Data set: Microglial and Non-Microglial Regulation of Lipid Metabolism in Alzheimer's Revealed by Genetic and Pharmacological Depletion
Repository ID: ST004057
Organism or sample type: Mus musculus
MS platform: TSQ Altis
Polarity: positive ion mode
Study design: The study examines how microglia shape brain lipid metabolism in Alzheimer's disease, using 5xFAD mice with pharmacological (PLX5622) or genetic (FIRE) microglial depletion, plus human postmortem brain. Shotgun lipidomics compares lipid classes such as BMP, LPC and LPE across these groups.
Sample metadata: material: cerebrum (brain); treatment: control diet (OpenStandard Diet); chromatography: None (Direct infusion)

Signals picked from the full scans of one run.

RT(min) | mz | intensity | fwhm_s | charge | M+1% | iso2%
6.60 | 904.5 | 3.9e5 | 36 | - | - | -
6.60 | 825.9 | 3.8e5 | 9 | - | - | -
6.61 | 939.5 | 3.2e5 | 45 | - | - | -
6.61 | 719.9 | 3.1e5 | 65 | - | - | -
6.61 | 876.1 | 3.1e5 | 7 | - | - | -
6.61 | 941.6 | 3.0e5 | 387 | - | - | -
6.63 | 823.9 | 4.7e5 | 6 | - | - | -
6.63 | 896.8 | 3.9e5 | 158 | - | - | -
6.63 | 893.8 | 3.4e5 | 14 | 1 | 83 | -
6.64 | 914.0 | 6.1e5 | 17 | - | - | -
6.64 | 717.1 | 3.6e5 | 5 | - | - | -
6.65 | 938.4 | 3.3e5 | 24 | - | - | -
6.67 | 822.6 | 8.9e5 | 193 | - | - | -
6.67 | 688.6 | 3.3e5 | 6 | - | - | -
6.68 | 898.8 | 4.4e5 | 26 | - | - | -
6.68 | 972.0 | 3.3e5 | 7 | - | - | -
6.68 | 944.8 | 3.3e5 | 193 | - | - | -
6.68 | 947.7 | 3.1e5 | 185 | - | - | -
6.68 | 942.5 | 3.1e5 | 168 | - | - | -
6.68 | 910.0 | 3.0e5 | 25 | - | - | -
6.68 | 875.2 | 2.9e5 | 24 | - | - | -
6.69 | 733.5 | 4.8e5 | 385 | - | - | -
6.69 | 731.2 | 4.6e5 | 9 | - | - | -
6.69 | 876.6 | 4.0e5 | 61 | - | - | -
6.69 | 984.6 | 3.4e5 | 18 | 1 | 70 | -
6.71 | 867.0 | 3.6e5 | 6 | - | - | -
6.72 | 750.7 | 7.3e5 | 16 | - | - | -
6.72 | 661.4 | 3.7e5 | 42 | - | - | -
6.72 | 715.8 | 3.5e5 | 19 | - | - | -
6.72 | 944.3 | 3.4e5 | 10 | 1 | 69 | -
6.72 | 719.3 | 3.1e5 | 26 | - | - | -
6.72 | 919.6 | 3.0e5 | 162 | - | - | -
6.72 | 907.5 | 3.0e5 | 66 | - | - | -
6.73 | 866.6 | 3.7e5 | 223 | 1 | 85 | -
6.73 | 654.8 | 3.6e5 | 14 | - | - | -
6.73 | 978.7 | 3.5e5 | 182 | - | - | -
6.73 | 911.7 | 3.3e5 | 5 | - | - | -
6.75 | 975.0 | 3.4e5 | 182 | - | - | -
6.76 | 896.3 | 4.4e5 | 10 | - | - | -
6.76 | 727.1 | 3.2e5 | 7 | - | - | -
